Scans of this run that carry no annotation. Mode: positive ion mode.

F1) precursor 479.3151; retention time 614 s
[98.984,1.000]
[124.929,0.331]
[158.962,0.516]
[171.905,0.169]
[225.975,0.202]
[242.918,0.210]
[250.825,0.226]
[269.214,0.323]
[311.134,0.790]
[327.137,0.210]
[336.083,0.161]
[339.186,0.242]
[344.943,0.177]
[411.279,0.177]
[412.183,0.234]
[415.274,0.363]
[474.980,0.306]
[477.162,0.169]

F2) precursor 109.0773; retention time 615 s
[80.938,0.042]
[109.074,1.000]

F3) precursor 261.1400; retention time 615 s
[90.977,1.000]
[158.953,0.226]
[202.050,0.294]
[202.091,0.265]
[216.119,0.235]
[237.009,0.167]

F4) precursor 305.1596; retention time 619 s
[80.941,0.034]
[91.051,0.052]
[101.066,0.035]
[105.004,0.029]
[107.960,0.043]
[134.987,0.031]
[155.964,0.052]
[169.030,0.021]
[190.017,0.160]
[191.004,0.032]
[212.236,0.170]
[213.238,0.074]
[217.082,0.044]
[235.029,0.038]
[250.106,0.024]
[303.077,0.036]
[303.134,0.029]
[305.156,1.000]

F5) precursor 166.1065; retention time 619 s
[82.021,0.044]
[123.088,0.048]
[124.085,1.000]
[125.070,0.045]
[125.087,0.079]
[126.070,0.067]
[148.086,0.156]
[149.067,0.058]

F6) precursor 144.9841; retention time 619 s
[121.964,1.000]
[131.960,0.286]
[144.980,0.382]

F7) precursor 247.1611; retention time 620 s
[80.950,0.073]
[124.087,1.000]
[125.088,0.199]
[148.069,0.060]
[165.099,0.045]
[178.119,0.058]
[189.111,0.047]
[190.099,0.066]
[202.124,0.079]

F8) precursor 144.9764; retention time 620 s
[121.965,1.000]
[131.961,0.262]

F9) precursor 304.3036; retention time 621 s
[91.053,0.711]
[147.024,0.274]
[148.005,0.163]
[151.011,0.141]
[167.041,0.170]
[169.039,0.156]
[170.036,0.126]
[190.016,0.703]
[191.017,0.341]
[201.145,0.133]
[212.234,1.000]
[213.242,0.178]
[302.310,0.178]

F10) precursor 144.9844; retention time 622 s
[121.965,1.000]
[131.961,0.333]
[144.981,0.399]

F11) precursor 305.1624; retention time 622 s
[91.057,0.489]
[130.003,0.277]
[135.892,0.553]
[155.966,0.521]
[170.027,0.298]
[171.042,0.489]
[171.980,0.383]
[179.082,0.255]
[190.019,0.298]
[191.026,0.436]
[212.236,1.000]
[214.999,0.298]
[238.904,0.245]
[250.996,0.287]
[277.208,0.266]
[290.159,0.255]
[303.140,0.362]
[303.193,0.393]

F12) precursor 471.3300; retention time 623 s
[81.067,0.068]
[133.981,0.060]
[161.018,0.060]
[170.033,0.060]
[177.050,0.055]
[218.922,0.055]
[310.164,0.058]
[368.339,0.071]
[369.226,0.123]
[386.981,0.081]
[404.678,0.071]
[453.347,0.060]
[468.133,0.063]
[468.413,0.076]
[469.231,0.060]
[469.309,0.115]
[469.390,0.068]
[471.332,1.000]

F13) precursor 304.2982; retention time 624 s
[80.047,0.052]
[91.052,0.179]
[127.012,0.057]
[143.007,0.055]
[147.012,0.062]
[151.008,0.119]
[168.033,0.219]
[170.037,0.112]
[171.993,0.062]
[190.017,0.288]
[212.236,0.105]
[217.135,0.067]
[219.964,0.074]
[236.989,0.067]
[250.147,0.090]
[259.017,0.071]
[302.735,0.074]
[304.302,1.000]

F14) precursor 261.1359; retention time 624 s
[126.026,1.000]
[158.961,0.477]
[187.103,0.500]
[205.106,0.682]
[243.144,0.705]
[245.155,0.705]
[258.077,0.386]

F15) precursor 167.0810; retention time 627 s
[124.085,1.000]
[125.072,0.125]
[125.115,0.064]
[148.090,0.053]
[149.083,0.060]
[167.083,0.073]

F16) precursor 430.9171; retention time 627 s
[90.975,0.160]
[98.982,0.073]
[133.082,0.064]
[143.046,0.087]
[158.962,0.154]
[187.005,0.070]
[195.970,0.078]
[215.908,0.061]
[216.910,0.067]
[226.953,1.000]
[304.988,0.064]
[329.079,0.099]
[361.994,0.061]
[372.151,0.061]
[428.235,0.067]
[428.324,0.090]
[429.233,0.061]
[429.321,0.137]

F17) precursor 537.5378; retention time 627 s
[101.070,0.290]
[158.964,0.216]
[191.158,0.087]
[203.929,0.087]
[230.981,0.126]
[234.995,0.090]
[281.294,0.264]
[282.280,1.000]
[283.283,0.245]
[299.308,0.248]
[300.307,0.190]
[312.142,0.094]
[325.825,0.116]
[371.226,0.087]
[475.312,0.097]
[479.321,0.155]
[480.337,0.116]
[537.543,0.848]

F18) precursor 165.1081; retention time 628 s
[83.059,0.316]
[106.066,0.121]
[107.060,0.091]
[124.086,1.000]
[125.068,0.074]
[125.083,0.115]
[126.089,0.091]
[133.070,0.091]
[148.085,0.182]

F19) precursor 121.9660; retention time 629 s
[121.964,1.000]
[122.070,0.176]
[122.095,0.462]

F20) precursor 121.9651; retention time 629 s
[121.083,0.063]
[121.965,1.000]
[122.062,0.085]
[122.095,0.157]

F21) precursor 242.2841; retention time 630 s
[85.101,0.104]
[113.126,0.040]
[158.025,0.020]
[162.091,0.026]
[163.118,0.028]
[195.971,0.027]
[242.281,1.000]

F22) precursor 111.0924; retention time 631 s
[93.041,0.063]
[107.010,0.101]
[111.090,1.000]

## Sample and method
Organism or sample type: Homo sapiens
Acquired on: maXis
Study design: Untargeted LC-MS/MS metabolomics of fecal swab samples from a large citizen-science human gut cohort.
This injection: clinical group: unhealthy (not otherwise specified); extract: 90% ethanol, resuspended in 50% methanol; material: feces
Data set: AmericanGut3K dataset
Keywords: Fecal
